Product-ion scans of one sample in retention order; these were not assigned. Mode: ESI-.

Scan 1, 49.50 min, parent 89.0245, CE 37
large:
70.9486; 89.0245
small:
60.6062; 77.3627

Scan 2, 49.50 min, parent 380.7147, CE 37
large:
126.9051
small:
380.7146

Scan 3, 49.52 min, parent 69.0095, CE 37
large:
69.0094
small:
52.6783; 67.1488

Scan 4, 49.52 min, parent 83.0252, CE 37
large:
83.0251
small:
50.3179; 52.8409; 57.3757; 59.6807; 61.5208; 68.5605; 71.0907

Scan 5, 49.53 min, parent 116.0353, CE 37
large:
89.0146
small:
53.9737; 86.9079

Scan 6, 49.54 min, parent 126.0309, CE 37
large:
71.1977; 126.0309
small:
60.0846; 76.7289; 94.8979; 101.3851

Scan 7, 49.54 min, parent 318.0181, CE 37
large:
100.9460
small:
50.1450; 69.9589; 78.5148; 102.7149; 134.7052; 134.7789; 285.7410

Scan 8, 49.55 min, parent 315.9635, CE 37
large:
98.9492; 100.9462
small:
82.9542

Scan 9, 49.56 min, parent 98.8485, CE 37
large:
82.9543

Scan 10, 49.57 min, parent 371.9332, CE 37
large:
126.9051

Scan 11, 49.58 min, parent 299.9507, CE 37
large:
98.9490
small:
126.9050

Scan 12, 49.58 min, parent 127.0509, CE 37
large:
126.9051
small:
127.0495

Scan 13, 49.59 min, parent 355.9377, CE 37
large:
126.9051
small:
71.5937

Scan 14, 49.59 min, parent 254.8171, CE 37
large:
126.9051
small:
254.8174

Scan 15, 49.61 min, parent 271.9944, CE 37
large:
98.9491

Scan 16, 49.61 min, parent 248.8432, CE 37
large:
98.9490
small:
71.0844; 126.9050; 248.8436

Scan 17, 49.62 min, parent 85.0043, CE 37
large:
85.0044
small:
57.9933; 71.1570; 71.1606

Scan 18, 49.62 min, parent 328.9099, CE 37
large:
126.9051
small:
98.9491

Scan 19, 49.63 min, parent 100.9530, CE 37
large:
84.9513

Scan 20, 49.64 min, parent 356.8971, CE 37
large:
126.9050

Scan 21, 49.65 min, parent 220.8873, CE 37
large:
98.9490
small:
220.8875

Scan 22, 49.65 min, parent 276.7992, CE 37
large:
126.9050; 276.7994

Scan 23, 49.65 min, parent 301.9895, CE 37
large:
100.9460; 126.9049
small:
102.0560

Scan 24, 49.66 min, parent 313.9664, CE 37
large:
98.9491; 126.9051

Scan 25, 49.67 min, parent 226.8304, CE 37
large:
99.9259; 226.8307
small:
98.9493; 183.0053

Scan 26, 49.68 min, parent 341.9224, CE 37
large:
126.9051
small:
98.9491

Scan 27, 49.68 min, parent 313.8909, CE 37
large:
98.9489; 126.9049
small:
70.9850

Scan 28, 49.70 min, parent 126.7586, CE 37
large:
126.9051
small:
127.0491

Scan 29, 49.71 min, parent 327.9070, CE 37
large:
126.9050

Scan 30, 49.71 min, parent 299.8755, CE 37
large:
98.9491; 126.9050
small:
70.9786

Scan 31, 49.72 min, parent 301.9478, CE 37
large:
100.9462; 126.9052
small:
102.0563

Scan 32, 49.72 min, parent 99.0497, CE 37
large:
82.9543
small:
99.0486

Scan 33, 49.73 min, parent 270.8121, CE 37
large:
126.9051

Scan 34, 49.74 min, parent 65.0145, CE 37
large:
65.0145
small:
64.0066

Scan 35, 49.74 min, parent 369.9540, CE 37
large:
126.9052
small:
259.6767; 358.7515

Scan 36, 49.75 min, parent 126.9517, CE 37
large:
126.9050

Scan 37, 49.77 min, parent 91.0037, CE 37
large:
59.4627; 62.0288; 72.5110; 88.7087

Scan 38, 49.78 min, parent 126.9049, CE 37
large:
126.9051

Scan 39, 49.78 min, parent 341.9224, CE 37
large:
126.9051

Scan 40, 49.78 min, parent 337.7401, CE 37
large:
115.9209; 210.8357; 337.7405
small:
49.9992; 62.8948; 84.9756; 126.9054; 253.2584

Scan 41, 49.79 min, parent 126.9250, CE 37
large:
126.9052

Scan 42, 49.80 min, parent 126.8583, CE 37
large:
126.9051

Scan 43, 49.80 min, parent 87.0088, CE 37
large:
65.2723; 72.4145

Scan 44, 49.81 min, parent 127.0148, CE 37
large:
126.9050

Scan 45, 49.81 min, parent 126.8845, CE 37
large:
126.9051

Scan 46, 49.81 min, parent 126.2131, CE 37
large:
126.2169
small:
71.3495; 77.3796; 116.9151

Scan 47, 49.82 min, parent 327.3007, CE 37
large:
126.9052
small:
72.0718; 161.8910; 257.0108

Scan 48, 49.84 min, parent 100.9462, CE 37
large:
100.9462
small:
84.9512

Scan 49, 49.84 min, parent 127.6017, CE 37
large:
56.9118; 66.8924; 68.0164; 121.1642

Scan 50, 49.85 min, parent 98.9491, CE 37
large:
98.9491
small:
82.9542

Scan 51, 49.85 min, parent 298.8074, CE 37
large:
71.0364; 126.9050
small:
69.0190; 101.9415; 217.7823

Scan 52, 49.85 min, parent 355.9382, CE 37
large:
126.9051

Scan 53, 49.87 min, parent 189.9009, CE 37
large:
126.9047
small:
52.2937; 70.0330; 72.9462; 78.5335; 106.6433

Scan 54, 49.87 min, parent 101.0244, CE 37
large:
84.9512

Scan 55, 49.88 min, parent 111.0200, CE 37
large:
56.2898; 63.5419; 75.1641; 77.5882; 85.1826; 111.0205

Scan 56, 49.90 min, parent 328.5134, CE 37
large:
126.9051

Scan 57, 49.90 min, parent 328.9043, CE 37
large:
126.9051
small:
98.9493

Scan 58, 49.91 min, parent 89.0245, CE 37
large:
89.0244
small:
70.8384; 70.8425

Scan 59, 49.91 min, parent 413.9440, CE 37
large:
126.9050
small:
58.9066; 71.1040; 72.0540; 110.9909; 124.0349; 170.0346

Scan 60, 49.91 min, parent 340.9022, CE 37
large:
126.9051
small:
51.1043; 71.0495; 135.2636; 197.3976; 281.5027

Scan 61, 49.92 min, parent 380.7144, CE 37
large:
126.9051
small:
380.7146

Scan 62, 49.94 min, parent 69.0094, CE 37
large:
69.0095
small:
53.4674; 53.9437

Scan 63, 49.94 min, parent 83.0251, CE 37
large:
83.0250
small:
50.9839; 71.0929

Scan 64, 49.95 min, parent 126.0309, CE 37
large:
55.0300; 58.8357; 72.5706; 126.0312

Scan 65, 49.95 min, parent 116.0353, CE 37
large:
89.0144
small:
64.8149; 100.7672; 109.7706

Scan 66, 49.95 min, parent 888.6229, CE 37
large:
54.9020; 111.1138; 162.9662; 266.7910; 299.3462; 691.1983; 760.8166

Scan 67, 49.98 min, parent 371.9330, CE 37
large:
126.9051

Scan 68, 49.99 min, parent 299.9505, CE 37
large:
98.9491; 126.9051
small:
254.8176

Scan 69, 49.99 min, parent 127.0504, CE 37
large:
126.9051

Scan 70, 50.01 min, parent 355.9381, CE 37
large:
126.9051

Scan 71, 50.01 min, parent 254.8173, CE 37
large:
126.9050
small:
254.8176

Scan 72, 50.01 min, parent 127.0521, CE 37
large:
126.9052

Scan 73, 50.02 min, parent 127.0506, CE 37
large:
126.9050

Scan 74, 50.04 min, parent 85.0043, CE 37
large:
85.0043
small:
55.1127; 55.2628; 57.9932; 63.1177; 71.1591

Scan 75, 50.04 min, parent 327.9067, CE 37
large:
126.9050

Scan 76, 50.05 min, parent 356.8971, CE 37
large:
126.9050

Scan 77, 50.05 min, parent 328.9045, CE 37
large:
126.9051

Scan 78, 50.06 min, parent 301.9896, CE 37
large:
126.9050
small:
100.9461; 102.0558

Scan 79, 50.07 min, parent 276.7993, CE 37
large:
126.9051; 276.7993

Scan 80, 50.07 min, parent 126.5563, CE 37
large:
126.9050

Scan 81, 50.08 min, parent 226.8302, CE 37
large:
99.9258; 226.8305
small:
65.9319; 69.0033; 98.9494

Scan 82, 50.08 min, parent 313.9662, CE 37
large:
126.9050
small:
98.9491; 254.8185

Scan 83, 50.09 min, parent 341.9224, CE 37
large:
126.9051

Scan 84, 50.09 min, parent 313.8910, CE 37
large:
126.9051
small:
70.9845; 98.9491

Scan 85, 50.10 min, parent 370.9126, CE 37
large:
126.9051

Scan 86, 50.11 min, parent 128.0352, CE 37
large:
128.0353
small:
54.9052; 56.5201; 59.7477; 74.2420; 75.6990; 80.3779; 101.6557; 123.3758

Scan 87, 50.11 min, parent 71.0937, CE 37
large:
55.2908; 58.7071; 62.2645; 65.0830

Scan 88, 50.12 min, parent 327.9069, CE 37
large:
126.9052

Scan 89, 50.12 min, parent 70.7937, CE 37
large:
50.0583; 51.2177; 53.5516; 54.4025; 54.6371; 60.1320; 63.2058; 63.4340; 64.0210; 66.9826

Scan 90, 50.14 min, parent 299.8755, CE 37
large:
126.9052
small:
98.9492; 254.8177

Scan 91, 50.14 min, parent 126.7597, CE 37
large:
126.9051

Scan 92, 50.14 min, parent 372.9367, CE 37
large:
126.9051
small:
149.6203; 185.6290; 252.0885

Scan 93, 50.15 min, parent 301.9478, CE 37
large:
126.9052
small:
100.9462; 102.0561; 174.0780

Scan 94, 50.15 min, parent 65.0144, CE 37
large:
65.0145
small:
64.0066

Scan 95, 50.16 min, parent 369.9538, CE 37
large:
126.9052

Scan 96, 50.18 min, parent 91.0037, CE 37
large:
65.6439; 72.3563; 82.9234

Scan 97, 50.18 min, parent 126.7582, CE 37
large:
126.9051
small:
127.0490

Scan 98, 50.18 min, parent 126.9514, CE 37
large:
126.9051
small:
127.0495

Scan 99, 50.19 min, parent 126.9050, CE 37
large:
126.9051
small:
127.0464

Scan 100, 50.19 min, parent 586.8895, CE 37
large:
126.9051
small:
136.5366; 148.2329; 162.8076; 253.4345; 578.3904

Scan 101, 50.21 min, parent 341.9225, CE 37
large:
126.9051

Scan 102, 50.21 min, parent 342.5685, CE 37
large:
126.9051

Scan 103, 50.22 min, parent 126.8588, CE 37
large:
126.9051

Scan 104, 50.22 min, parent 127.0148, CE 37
large:
126.9050

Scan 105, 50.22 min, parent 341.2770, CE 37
large:
126.9052
small:
70.2776; 72.1058; 80.7204; 86.6436; 110.0132; 119.7352

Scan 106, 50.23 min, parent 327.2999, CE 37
large:
126.9050
small:
55.9565; 95.9434; 252.8049; 310.9615

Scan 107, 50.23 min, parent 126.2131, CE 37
large:
71.1209; 126.2131
small:
62.4483; 64.6123; 68.4406; 71.1177; 90.8454; 91.2047

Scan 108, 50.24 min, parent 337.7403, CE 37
large:
115.9208; 210.8353; 337.7404
small:
93.9846; 126.9049; 150.1805; 183.8438; 297.7275

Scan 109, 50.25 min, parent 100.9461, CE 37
large:
100.9462
small:
84.9513

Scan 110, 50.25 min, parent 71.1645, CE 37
large:
57.4702; 60.6728; 64.3495; 67.2477

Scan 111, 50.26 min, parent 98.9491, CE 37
large:
98.9492
small:
82.9543

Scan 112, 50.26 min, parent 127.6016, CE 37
large:
80.8950

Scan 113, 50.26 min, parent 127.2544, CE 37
large:
126.9051
small:
127.0477

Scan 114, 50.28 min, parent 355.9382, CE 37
large:
126.9051

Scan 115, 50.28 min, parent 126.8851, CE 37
large:
126.9051
small:
127.0490

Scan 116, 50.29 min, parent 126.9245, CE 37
large:
126.9050

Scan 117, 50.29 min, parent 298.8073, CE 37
large:
126.9053
small:
69.8199; 72.3526; 77.6834; 93.8137; 102.1217; 117.6337; 163.2797; 282.3387

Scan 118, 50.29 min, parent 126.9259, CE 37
large:
126.9051
small:
127.0514

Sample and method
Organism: Mus musculus
Acquired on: Thermo Q Exactive Plus Orbitrap
Preparation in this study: Hepatocytes extracted on dry ice with 80:20 methanol:water, dried, reconstituted in acetonitrile:methanol:water; mixed mode HILICpak VT50 2D column, Q Exactive Plus, negative ESI, full MS 65-975 m/z.
Run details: time: 60 min after glutamine; treatment: 5 mM glutamine resupply after glutamine-free medium; genotype: GLS2 knockout; material: primary hepatocytes; chromatography: Other; HILICpak VT50 2D column (150 mm x 2.0 mm, 5 µm particle size, Shodex, Japan)
Dataset: GLS2KO vs WT mouse hepatocytes
